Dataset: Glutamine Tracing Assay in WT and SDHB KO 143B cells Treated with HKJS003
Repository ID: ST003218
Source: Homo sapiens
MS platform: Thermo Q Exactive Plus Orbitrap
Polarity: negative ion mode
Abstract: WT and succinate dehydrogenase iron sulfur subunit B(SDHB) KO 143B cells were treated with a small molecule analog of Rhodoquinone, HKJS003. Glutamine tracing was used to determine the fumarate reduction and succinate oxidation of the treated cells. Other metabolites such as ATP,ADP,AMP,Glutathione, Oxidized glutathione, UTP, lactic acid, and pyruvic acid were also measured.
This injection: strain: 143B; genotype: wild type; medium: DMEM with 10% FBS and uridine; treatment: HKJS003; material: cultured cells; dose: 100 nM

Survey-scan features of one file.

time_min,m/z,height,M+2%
9.43,100.998,1.0e5,-
9.43,190.062,1.0e5,-
9.43,238.870,9.8e4,-
9.43,144.019,9.7e4,-
9.43,174.041,9.5e4,-
9.43,141.066,8.6e4,-
9.43,238.094,8.4e4,-
9.43,333.075,8.0e4,-
9.43,234.872,7.6e4,-
9.43,94.992,7.4e4,-
9.43,237.871,7.3e4,-
9.43,164.057,7.0e4,-
9.43,226.109,6.9e4,-
9.43,112.003,6.9e4,-
9.43,231.089,6.5e4,-
9.43,153.066,6.3e4,-
9.44,260.089,1.4e5,-
9.46,219.062,3.1e5,-
9.46,195.905,2.6e5,-
9.46,117.928,2.6e5,-
9.46,172.957,2.4e5,-
9.46,240.871,1.2e5,-
9.46,114.933,1.2e5,-
9.46,202.119,1.1e5,-
9.46,193.035,7.8e4,-
9.46,143.915,7.7e4,-
9.46,118.926,7.5e4,-
9.46,133.045,6.9e4,-
9.48,272.884,2.8e5,-
9.48,104.024,1.8e5,-
9.48,191.019,1.1e5,-
9.48,192.911,9.9e4,-
9.48,236.988,7.6e4,-
9.48,167.996,6.7e4,-
9.48,230.126,6.5e4,-
9.48,239.998,6.3e4,-
9.51,328.938,5.2e5,-
9.51,115.050,1.2e5,-
9.51,252.924,9.0e4,-
9.51,459.032,8.8e4,-
9.51,144.110,7.9e4,-
9.51,140.011,6.9e4,-
9.51,101.034,6.8e4,-
9.51,373.102,6.6e4,-
9.51,234.914,6.5e4,-
9.51,274.873,2.1e5,-
9.51,399.010,7.8e4,-
9.53,174.946,4.9e5,-
9.53,358.948,1.5e5,-
9.53,207.044,9.5e4,-
9.53,314.881,9.3e4,-
9.53,180.041,8.8e4,-
9.53,159.102,8.4e4,-
9.53,87.019,8.0e4,-
9.53,140.071,6.7e4,-
9.54,323.042,1.1e5,-
9.54,454.839,8.7e4,-
9.54,296.820,7.9e4,-
9.54,356.862,7.6e4,-
9.54,489.042,6.7e4,-
9.55,326.989,4.5e5,-
9.55,280.036,1.4e5,-
9.55,287.995,1.3e5,-
9.55,96.963,1.0e5,-
9.55,84.027,7.9e4,-
9.55,117.068,7.7e4,-
9.56,534.805,1.1e5,-
9.58,96.975,1.0e5,-
9.58,169.097,9.9e4,-
9.58,91.039,9.5e4,-
9.58,167.057,8.0e4,-
9.58,136.961,7.0e4,-
9.58,454.977,6.3e4,-
9.58,99.044,6.3e4,-
9.58,412.870,1.6e5,-
9.60,137.034,3.5e5,-
9.60,117.009,3.5e5,-
9.60,133.008,2.2e5,-
9.60,170.996,1.0e5,-
9.60,510.861,9.3e4,-
9.60,475.990,7.9e4,-
9.60,415.846,7.4e4,-
9.61,480.983,3.1e5,-
9.63,134.071,3.1e5,-
9.63,117.020,2.9e5,-
9.63,238.977,1.4e5,-
9.63,133.045,9.5e4,-
9.63,298.859,7.8e4,-
9.63,380.945,7.7e4,-
9.63,235.074,6.6e4,-
9.63,173.118,6.5e4,-
9.63,390.901,4.1e5,-
9.63,652.757,6.7e4,-
9.65,158.925,4.9e5,-
9.65,92.033,3.5e5,-
9.65,74.023,2.4e5,-
9.65,196.950,2.4e5,-
9.65,610.800,1.9e5,-
9.65,198.917,1.8e5,-
9.65,488.878,1.5e5,-
9.65,316.869,1.1e5,-
9.65,73.019,1.1e5,-
9.65,172.142,1.0e5,-
9.65,478.922,8.8e4,-
9.65,261.038,7.7e4,-
9.65,213.149,7.7e4,-
9.66,275.022,8.8e4,-
9.67,94.003,4.3e5,-
9.67,76.003,3.6e5,-
9.67,319.037,3.5e5,-
9.67,110.043,2.2e5,-
9.67,72.992,2.1e5,-
9.67,191.093,2.1e5,-
9.67,84.019,1.7e5,-
9.67,182.047,1.6e5,-
9.67,109.003,1.5e5,-
9.67,278.032,1.5e5,-
9.67,187.073,1.3e5,-
9.67,279.035,1.3e5,-
9.67,189.041,1.2e5,-
9.67,322.986,1.2e5,-
9.67,278.976,1.1e5,-
9.67,268.096,9.1e4,-
9.67,231.100,8.9e4,-
9.67,282.045,7.9e4,-
9.67,358.003,7.8e4,-
9.67,254.116,7.4e4,-
9.67,238.085,6.8e4,-
9.68,472.934,8.4e4,52
9.68,241.987,6.5e4,-
9.70,96.965,3.7e5,-
9.70,276.980,3.0e5,-
9.70,146.054,2.8e5,-
9.70,71.013,2.7e5,-
9.70,436.828,1.6e5,-
9.70,364.945,1.4e5,-
9.70,88.003,9.3e4,-
9.70,129.030,7.6e4,-
9.70,295.989,7.5e4,-
9.70,294.111,7.1e4,-
9.72,89.013,3.2e5,-
9.72,200.094,3.0e5,-
9.72,185.082,3.0e5,-
9.72,156.056,2.8e5,-
9.72,96.965,2.8e5,-
9.72,158.035,2.4e5,-
9.72,229.084,2.2e5,-
9.72,429.021,2.0e5,-
9.72,222.057,2.0e5,-
9.72,230.105,1.9e5,-
9.72,190.062,1.8e5,-
9.72,232.084,1.8e5,-
9.72,239.105,1.7e5,-
9.72,143.035,1.7e5,-
9.72,115.029,1.5e5,-
9.72,253.085,1.5e5,-
9.72,374.957,1.4e5,-
9.72,108.032,1.4e5,-
9.72,215.093,1.3e5,-
9.72,165.019,1.2e5,-
9.72,232.990,1.2e5,-
9.72,218.104,1.2e5,-
9.72,259.095,1.1e5,-
9.72,236.096,1.0e5,-
9.72,96.044,9.7e4,-
9.72,258.100,9.6e4,-
9.72,149.082,8.6e4,-
9.72,256.084,7.9e4,-
9.72,226.110,7.4e4,-
9.72,233.068,6.9e4,-
9.72,229.073,6.9e4,-
9.72,294.928,6.8e4,-
9.72,285.111,6.5e4,-
9.73,434.865,9.1e4,-
9.75,146.071,5.1e5,-
9.75,144.056,4.9e5,-
9.75,225.061,4.9e5,23
9.75,173.082,4.4e5,-
9.75,116.024,4.1e5,-
9.75,412.883,3.7e5,-
9.75,135.055,3.3e5,-
9.75,123.019,3.3e5,-
9.75,212.094,3.2e5,-
9.75,150.979,3.0e5,-
9.75,96.055,2.7e5,-
9.75,151.050,2.5e5,-
9.75,164.082,2.0e5,-
9.75,155.035,1.9e5,-
9.75,165.077,1.9e5,-
9.75,223.073,1.8e5,-
9.75,188.093,1.7e5,-
9.75,224.094,1.5e5,-
9.75,162.030,1.5e5,-
9.75,251.105,1.5e5,-
9.75,180.077,1.3e5,-
9.75,207.088,1.3e5,-
9.75,172.051,1.3e5,-
9.75,147.055,1.2e5,-
9.75,219.088,1.1e5,-
9.75,212.057,1.1e5,-
9.75,117.045,1.1e5,-
9.75,238.073,9.6e4,-
9.75,137.054,9.5e4,-
9.75,201.089,9.4e4,-
9.75,222.078,8.8e4,-
9.75,240.100,7.9e4,-
9.75,95.060,7.8e4,-
9.75,308.058,7.5e4,-
9.75,284.127,6.3e4,-
9.75,253.121,6.3e4,-
9.77,481.167,5.0e5,-
9.77,495.183,4.6e5,-
9.77,120.019,3.4e5,-
9.77,138.030,3.3e5,-
9.77,174.067,3.2e5,-
9.77,111.055,2.8e5,-
9.77,277.033,2.4e5,-
9.77,176.057,1.8e5,-
9.77,467.151,1.7e5,-
9.77,94.040,1.6e5,-
9.77,118.004,1.5e5,-
9.77,136.990,1.5e5,-
9.77,220.084,1.3e5,-
9.77,141.030,1.3e5,-
9.77,125.023,1.1e5,-
9.77,135.038,1.0e5,-
9.77,269.916,1.0e5,-
9.77,182.963,9.7e4,-
9.77,255.913,6.8e4,-
9.77,248.115,6.4e4,-
9.77,314.113,1.3e5,-
9.79,236.903,4.9e5,-
9.79,509.199,2.7e5,-
9.79,182.996,2.4e5,-
9.79,96.972,2.1e5,-
9.79,260.125,1.2e5,-
9.79,244.059,8.3e4,-
9.79,326.935,6.4e4,-
9.82,409.146,4.5e5,-
9.82,194.900,4.5e5,-
9.82,423.162,4.4e5,4
9.82,437.177,2.6e5,-
9.82,198.893,2.5e5,-
9.82,313.116,1.9e5,-
9.82,482.171,1.1e5,-
9.82,129.038,9.1e4,-
9.82,246.968,7.7e4,-
9.82,299.015,8.9e4,-
9.82,278.982,7.3e4,-
9.84,76.003,2.9e5,-
9.84,117.020,2.6e5,-
9.84,140.046,2.4e5,-
9.84,98.035,2.0e5,-
9.84,179.884,2.0e5,-
9.84,203.067,2.0e5,-
9.84,123.030,1.6e5,-
9.84,84.019,1.6e5,-
9.84,387.010,1.5e5,-
9.84,153.030,1.5e5,-
9.84,79.029,1.3e5,-
9.84,96.044,1.1e5,-
9.84,108.032,1.0e5,-
9.84,84.027,9.7e4,-
9.84,176.889,9.0e4,-
9.84,394.847,8.8e4,-
9.84,110.975,8.4e4,-
9.85,410.149,9.1e4,-
9.87,395.130,1.5e5,-
9.87,208.084,1.4e5,-
9.87,263.976,1.3e5,-
9.87,98.966,1.0e5,-
9.87,130.050,6.8e4,-
9.87,264.971,6.7e4,-
9.87,180.041,6.7e4,-
9.89,535.038,3.0e5,-
9.89,226.996,1.2e5,-
9.89,170.996,1.2e5,-
9.89,603.966,9.7e4,-
9.89,314.880,9.5e4,-
9.89,172.070,9.3e4,-
9.89,723.914,8.3e4,-
9.89,286.478,7.3e4,-
9.89,121.059,6.9e4,-
9.91,508.980,5.2e5,-
9.91,426.023,4.2e5,-
9.91,625.935,1.7e5,-
9.91,274.141,1.2e5,-
9.91,264.474,1.0e5,-
9.91,145.086,9.2e4,-
9.91,388.959,8.4e4,-
9.91,111.044,6.6e4,-
9.91,427.020,6.4e4,-
9.92,573.964,2.1e5,27
9.92,509.977,1.8e5,-
9.94,263.476,3.9e5,-
9.94,545.970,1.4e5,26
9.94,152.985,1.2e5,-
9.94,265.148,1.1e5,-
9.94,167.057,9.6e4,-
9.94,113.060,9.2e4,-
9.94,123.038,8.4e4,-
9.94,87.019,6.7e4,-
9.94,281.979,6.6e4,-
9.96,184.998,1.6e5,-
9.96,117.045,1.1e5,-
9.96,530.950,1.0e5,-
9.96,149.082,9.1e4,-
9.96,135.038,8.2e4,-
9.96,104.034,7.2e4,-
9.96,273.111,6.4e4,-
9.99,354.839,1.1e5,-
9.99,98.966,1.0e5,-
9.99,96.965,9.6e4,-
9.99,159.102,9.4e4,-
9.99,169.086,7.7e4,-
9.99,664.974,3.2e5,10
9.99,569.055,2.1e5,9
9.99,563.033,1.3e5,-
10.01,587.031,1.5e5,-
10.01,323.029,8.8e4,-
10.01,153.091,7.6e4,-
10.01,565.012,1.2e5,-
10.01,502.921,8.9e4,-
10.03,272.000,3.4e5,5
10.03,685.008,2.0e5,-
10.03,132.039,1.0e5,-
10.03,92.032,8.6e4,-
10.03,106.048,7.3e4,-
10.06,192.061,8.9e4,-
10.06,371.925,8.8e4,-
10.06,213.149,8.0e4,-
10.06,182.057,7.8e4,-
10.08,296.820,2.0e5,-
10.08,190.048,9.9e4,-
10.08,143.915,7.0e4,-
10.11,137.027,5.2e5,-
10.11,121.032,6.9e4,-
10.11,426.012,6.4e4,-
10.16,319.044,3.9e5,-
10.16,362.051,1.1e5,-
10.16,109.003,1.1e5,-
10.16,338.989,7.8e4,-
10.16,198.898,6.4e4,-
10.16,418.970,8.5e4,-
10.18,158.054,1.0e5,-
10.18,127.075,9.8e4,-
10.18,215.068,8.3e4,-
10.18,169.097,8.0e4,-
10.18,141.066,7.0e4,-
10.18,164.065,6.9e4,-
10.18,121.059,6.8e4,-
10.18,241.012,2.7e5,-
10.18,571.199,8.0e4,-
10.20,416.967,1.7e5,-
10.20,187.073,1.1e5,-
10.20,186.042,7.1e4,-
10.21,476.959,1.5e5,-
10.21,337.000,9.6e4,-
10.23,199.001,1.4e5,-
10.23,90.026,8.5e4,-
10.23,136.961,6.5e4,-
10.23,563.114,2.8e5,7
10.23,349.055,2.5e5,-
10.23,425.081,1.7e5,-
10.23,541.035,7.4e4,-
10.25,430.098,2.0e5,-
10.25,309.097,1.8e5,-
10.25,431.094,1.4e5,-
10.25,84.019,1.2e5,-
10.25,406.078,7.6e4,-
10.25,83.013,7.2e4,-
10.25,454.977,6.9e4,-
10.25,291.087,6.9e4,-
10.26,285.073,4.5e5,-
10.26,629.276,1.5e5,10
10.26,275.872,9.1e4,-
10.26,601.245,6.7e4,-
10.28,401.061,4.2e5,3
10.28,94.003,3.4e5,-
10.28,308.101,2.5e5,-
10.28,378.982,2.3e5,-
10.28,117.020,2.3e5,-
10.28,445.016,1.3e5,-
10.28,207.088,1.2e5,-
10.28,97.003,1.1e5,-
10.28,118.004,1.0e5,-
10.28,115.050,9.9e4,-
10.28,160.070,9.8e4,-
10.28,131.043,9.7e4,-
10.28,129.029,9.1e4,-
10.28,119.043,8.5e4,-
10.28,167.057,8.2e4,-
10.28,290.090,8.1e4,-
10.28,72.992,7.9e4,-
10.28,643.292,8.6e4,-
10.30,403.009,3.4e5,-
10.30,615.260,1.8e5,-
10.30,489.077,8.8e4,-
10.32,284.911,3.5e5,-
10.32,281.102,1.0e5,-
